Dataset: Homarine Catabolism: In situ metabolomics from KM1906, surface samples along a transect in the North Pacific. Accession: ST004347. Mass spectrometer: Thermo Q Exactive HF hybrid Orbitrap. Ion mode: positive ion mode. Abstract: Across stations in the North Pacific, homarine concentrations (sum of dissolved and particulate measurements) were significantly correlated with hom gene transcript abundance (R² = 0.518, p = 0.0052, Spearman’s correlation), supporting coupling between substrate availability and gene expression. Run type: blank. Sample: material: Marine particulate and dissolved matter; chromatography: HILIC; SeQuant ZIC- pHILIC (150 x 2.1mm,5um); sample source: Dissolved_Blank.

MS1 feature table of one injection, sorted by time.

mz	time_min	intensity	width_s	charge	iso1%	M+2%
275.175	5.39	2.4e4	9	-	-	-
324.217	5.40	3.1e4	13	-	-	-
388.212	5.40	3.0e4	23	-	-	-
360.181	5.40	2.5e4	166	-	-	-
117.103	5.40	1.6e4	5	-	-	-
136.103	5.42	3.3e4	21	-	-	-
138.066	5.42	3.2e4	42	-	-	-
95.019	5.42	2.6e4	15	-	-	-
478.865	5.42	2.5e4	26	-	-	-
183.102	5.42	1.7e4	8	-	-	-
207.018	5.43	5.6e4	28	-	-	-
136.100	5.43	2.7e4	14	-	-	-
131.162	5.43	2.0e4	34	-	-	-
79.042	5.43	1.9e4	7	-	-	-
681.484	5.43	1.7e4	8	-	-	-
123.840	5.45	2.2e4	16	-	-	-
89.060	5.45	2.1e4	5	-	-	-
226.160	5.46	6.6e4	21	-	-	-
329.280	5.46	3.3e4	78	-	-	-
356.279	5.46	2.5e4	13	-	-	-
97.992	5.46	1.8e4	10	-	-	-
152.047	5.49	4.5e4	23	-	-	-
106.053	5.49	4.4e4	30	-	-	-
227.287	5.49	3.9e4	21	-	-	-
125.082	5.49	2.6e4	20	-	-	-
225.066	5.49	2.5e4	5	-	-	-
112.087	5.49	2.3e4	11	-	-	-
187.126	5.51	2.3e4	6	-	-	-
186.953	5.52	3.9e4	16	-	-	-
215.088	5.52	3.2e4	18	-	-	-
225.135	5.52	2.7e4	39	-	-	-
141.197	5.52	2.0e4	12	-	-	-
123.794	5.52	1.8e4	11	-	-	-
109.065	5.54	1.6e4	10	-	-	-
163.056	5.55	2.2e4	6	-	-	-
140.107	5.57	3.4e4	10	-	-	-
314.147	5.57	3.2e4	19	-	-	-
248.164	5.57	2.4e4	24	-	-	-
109.076	5.58	2.4e4	20	-	-	-
138.055	5.60	4.7e4	21	-	-	-
335.978	5.60	4.2e4	87	-	-	-
474.894	5.60	4.0e4	74	-	-	-
199.049	5.60	2.5e4	11	-	-	-
144.927	5.60	2.5e4	6	-	-	-
141.162	5.61	3.9e4	24	-	-	-
78.035	5.61	3.1e4	36	-	-	-
120.067	5.61	2.5e4	12	-	-	-
140.950	5.61	2.1e4	11	-	-	-
208.127	5.63	4.5e4	291	-	-	-
89.060	5.63	1.7e4	6	-	-	-
119.061	5.64	6.8e4	29	-	-	-
144.081	5.64	3.8e4	32	-	-	-
198.128	5.64	3.3e4	61	-	-	-
478.865	5.64	2.6e4	62	-	-	-
158.137	5.66	3.6e4	8	-	-	-
114.105	5.66	2.8e4	16	-	-	-
96.077	5.67	3.9e4	14	-	-	-
188.128	5.67	3.0e4	38	-	-	-
289.248	5.67	2.5e4	8	-	-	-
79.041	5.67	2.0e4	8	-	-	-
227.291	5.69	4.1e4	11	-	-	-
111.067	5.69	3.2e4	7	-	-	-
166.086	5.69	2.8e4	26	-	-	-
140.640	5.70	6.3e4	9	-	-	-
141.510	5.70	5.8e4	13	-	-	-
149.117	5.70	2.2e4	5	-	-	-
200.133	5.72	7.1e4	27	-	-	-
392.288	5.74	4.6e4	173	-	-	-
398.374	5.74	4.0e4	24	-	-	-
234.185	5.74	3.7e4	244	-	-	-
114.067	5.74	3.0e4	15	-	-	-
131.082	5.74	2.8e4	14	-	-	-
167.107	5.74	2.5e4	32	-	-	-
208.935	5.74	1.9e4	7	-	-	-
424.264	5.75	5.4e4	38	-	-	-
216.096	5.75	3.7e4	8	-	-	-
520.356	5.75	3.0e4	19	-	-	-
155.107	5.75	2.9e4	19	-	-	-
140.986	5.75	2.9e4	11	-	-	-
164.971	5.75	2.1e4	7	-	-	-
141.198	5.75	2.0e4	6	-	-	-
185.165	5.77	2.7e4	87	-	-	-
384.359	5.78	4.2e4	48	-	-	-
353.936	5.78	3.6e4	29	-	-	-
708.512	5.78	3.3e4	61	-	-	-
124.039	5.78	2.3e4	28	-	-	-
178.123	5.80	3.3e4	7	-	-	-
227.287	5.80	3.2e4	9	-	-	-
324.217	5.80	3.0e4	23	-	-	-
127.050	5.80	2.6e4	18	-	-	-
278.212	5.80	2.2e4	27	-	-	-
105.070	5.80	1.9e4	7	-	-	-
123.862	5.80	1.8e4	5	-	-	-
358.201	5.81	6.5e4	16	-	-	-
239.128	5.81	2.5e4	6	-	-	-
311.020	5.81	2.3e4	16	-	-	-
173.130	5.81	2.2e4	17	-	-	-
123.839	5.81	1.9e4	14	-	-	-
330.264	5.81	1.8e4	7	-	-	-
256.264	5.83	5.7e4	106	-	-	-
